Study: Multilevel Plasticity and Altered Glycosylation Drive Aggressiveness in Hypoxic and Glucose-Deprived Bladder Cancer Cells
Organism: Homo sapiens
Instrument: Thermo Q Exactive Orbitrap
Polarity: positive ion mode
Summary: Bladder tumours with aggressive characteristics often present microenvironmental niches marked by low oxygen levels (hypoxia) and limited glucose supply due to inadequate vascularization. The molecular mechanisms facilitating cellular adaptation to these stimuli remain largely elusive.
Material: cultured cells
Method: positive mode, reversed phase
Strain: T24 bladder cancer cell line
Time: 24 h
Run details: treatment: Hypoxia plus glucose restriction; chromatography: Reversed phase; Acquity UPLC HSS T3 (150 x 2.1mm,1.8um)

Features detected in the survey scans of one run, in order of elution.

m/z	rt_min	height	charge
271.0561	8.78	1.0e5	-
127.0755	8.78	9.3e4	-
154.1226	8.78	8.3e4	-
327.1186	8.78	7.7e4	-
286.0923	8.78	7.3e4	-
326.1936	8.80	3.3e5	-
134.0601	8.80	3.0e5	-
658.2521	8.80	2.0e5	-
388.1601	8.80	1.4e5	-
370.3551	8.80	1.1e5	-
419.1130	8.80	1.1e5	-
209.0884	8.82	3.2e5	-
192.0943	8.82	2.3e5	-
678.5051	8.82	1.6e5	-
279.2119	8.82	1.5e5	-
310.6567	8.82	1.4e5	-
207.5710	8.82	1.2e5	-
352.2477	8.82	8.5e4	-
191.0704	8.82	7.5e4	-
273.1847	8.84	2.9e5	-
135.9803	8.84	1.5e5	-
136.0312	8.84	1.3e5	-
431.0988	8.84	8.4e4	-
90.0749	8.84	5.7e4	-
198.9785	8.86	5.4e4	-
193.1588	8.86	5.2e4	-
204.1020	8.89	8.2e4	-
327.1971	8.89	7.0e4	-
744.5518	8.89	5.7e4	-
110.0205	8.89	5.4e4	-
237.1847	8.89	5.1e4	-
255.9440	8.91	8.9e4	-
679.5085	8.91	6.8e4	-
208.0394	8.91	5.7e4	-
398.7617	8.93	7.4e4	-
126.9898	8.93	5.6e4	-
152.0360	8.93	5.4e4	-
399.7695	8.95	8.1e4	-
136.0048	8.95	7.1e4	-
279.2315	8.95	7.1e4	-
297.2420	8.95	7.1e4	-
227.2006	8.95	6.0e4	-
168.0253	8.95	5.3e4	-
324.2531	8.97	3.1e5	-
307.2265	8.97	2.9e5	-
153.0327	8.97	8.1e4	-
279.0382	8.97	7.2e4	-
164.1264	8.97	7.2e4	-
369.3514	9.00	3.2e5	-
89.0603	9.00	9.1e4	-
495.4755	9.00	8.9e4	-
128.0194	9.00	5.5e4	-
413.2660	9.00	5.4e4	-
138.0281	9.00	5.0e4	-
211.1329	9.00	4.7e4	-
283.2242	9.02	3.0e5	-
278.2689	9.02	2.3e5	-
107.0707	9.02	1.5e5	-
99.5317	9.02	9.5e4	-
327.2505	9.02	7.1e4	-
142.9764	9.02	6.3e4	-
120.0892	9.02	5.8e4	-
718.5360	9.02	5.7e4	-
158.9862	9.02	5.6e4	-
151.0753	9.02	4.5e4	-
273.2058	9.04	2.3e5	-
170.1176	9.04	1.5e5	-
90.0919	9.04	7.0e4	-
138.0913	9.04	6.5e4	-
157.1047	9.04	5.8e4	-
468.3895	9.04	5.3e4	-
238.9431	9.04	4.6e4	-
563.5381	9.04	3.8e4	-
186.2217	9.06	5.5e4	-
331.0020	9.06	5.4e4	-
319.2840	9.06	5.2e4	-
117.0913	9.06	5.1e4	-
114.1242	9.06	4.4e4	-
145.1224	9.06	4.3e4	-
482.3240	9.09	3.0e5	1
228.2322	9.09	2.6e5	-
508.3398	9.09	1.3e5	-
336.3106	9.09	1.1e5	-
113.0965	9.09	5.6e4	-
275.2581	9.09	5.6e4	-
174.1356	9.09	4.3e4	-
538.1623	9.09	4.2e4	-
380.3375	9.11	5.9e4	-
436.3549	9.13	1.6e5	-
378.2660	9.13	1.6e5	-
279.0342	9.13	5.9e4	-
149.1173	9.15	5.2e4	-
109.0110	9.15	4.5e4	-
174.0665	9.15	3.9e4	-
550.3866	9.18	1.4e5	-
369.1250	9.20	6.8e4	-
533.4543	9.20	4.3e4	-
326.2687	9.22	1.5e5	-
370.2950	9.22	1.2e5	-
299.2579	9.22	9.3e4	-
331.2240	9.22	8.4e4	-
414.3211	9.22	6.9e4	-
136.0047	9.22	5.9e4	-
458.3475	9.22	5.2e4	-
195.1379	9.22	4.1e4	-
172.1332	9.24	2.4e5	-
185.1147	9.24	6.0e4	-
105.0703	9.24	5.8e4	-
81.3937	9.24	5.3e4	-
130.0435	9.24	5.0e4	-
154.1226	9.24	4.8e4	-
168.1383	9.24	4.1e4	-
438.4092	9.24	3.7e4	-
149.0731	9.27	8.5e4	-
149.1324	9.27	6.4e4	-
507.4757	9.27	6.3e4	-
523.5073	9.27	4.9e4	-
147.0805	9.27	4.7e4	-
505.4594	9.27	4.6e4	-
128.1435	9.27	3.9e4	-
247.2057	9.29	5.1e4	-
249.1848	9.29	5.1e4	-
207.1592	9.31	4.5e4	-
291.2315	9.34	9.3e4	-
574.5339	9.34	6.0e4	-
364.2691	9.34	4.1e4	-
511.5073	9.36	5.7e4	-
305.2472	9.38	8.0e4	-
485.4909	9.38	6.0e4	-
807.5705	9.38	4.5e4	-
307.2266	9.40	2.8e5	-
283.2630	9.40	1.1e5	-
676.5457	9.40	6.0e4	-
558.5026	9.40	5.3e4	-
576.5501	9.40	5.1e4	-
513.5222	9.40	4.0e4	-
754.5338	9.43	8.7e4	1
834.5977	9.43	7.6e4	-
658.5085	9.43	5.8e4	-
84.5084	9.43	5.5e4	-
237.1848	9.43	4.1e4	-
173.0786	9.45	3.1e5	-
528.4986	9.45	1.1e5	-
136.0172	9.45	9.1e4	-
136.0379	9.45	4.6e4	-
206.1176	9.45	4.5e4	-
178.1591	9.45	4.5e4	-
90.0749	9.45	4.1e4	-
154.1226	9.45	4.0e4	-
675.5419	9.47	1.4e5	-
780.5506	9.47	1.3e5	1
550.3866	9.47	1.3e5	-
149.0174	9.47	7.0e4	-
498.4603	9.47	5.7e4	-
447.3467	9.47	4.8e4	-
763.5922	9.47	4.7e4	-
174.1200	9.47	4.5e4	-
572.5177	9.47	4.5e4	-
97.0653	9.47	4.3e4	-
718.5362	9.47	3.9e4	-
124.0759	9.47	3.9e4	-
172.1155	9.49	2.1e5	-
383.0703	9.49	1.4e5	-
424.0966	9.49	1.0e5	-
809.5854	9.49	6.3e4	-
281.2474	9.49	4.3e4	-
425.2143	9.52	2.0e5	-
705.5246	9.52	1.6e5	-
549.5246	9.52	4.7e4	-
582.4779	9.52	3.8e4	-
293.2473	9.54	2.9e5	-
510.5033	9.54	1.4e5	-
525.5230	9.54	5.9e4	-
185.1536	9.54	3.9e4	-
537.1657	9.56	6.7e4	-
537.5236	9.56	5.2e4	-
491.4441	9.56	4.6e4	-
523.2455	9.58	2.7e5	-
171.1380	9.58	1.9e5	-
336.3258	9.58	1.8e5	-
556.4414	9.58	1.3e5	-
614.4815	9.58	8.8e4	-
505.4601	9.58	4.2e4	-
692.5566	9.58	3.9e4	-
570.4569	9.61	1.3e5	-
159.1573	9.61	4.7e4	-
120.0891	9.61	4.4e4	-
512.4150	9.63	1.4e5	-
708.5427	9.63	6.3e4	-
455.4438	9.63	4.1e4	-
746.5672	9.65	3.2e5	-
468.3893	9.65	2.1e5	-
705.5840	9.65	1.5e5	1
333.2997	9.65	8.1e4	-
783.5694	9.65	8.0e4	-
720.5516	9.65	7.6e4	-
136.0310	9.65	7.6e4	-
165.0911	9.65	4.2e4	-
130.0435	9.65	3.8e4	-
424.3629	9.68	2.8e5	-
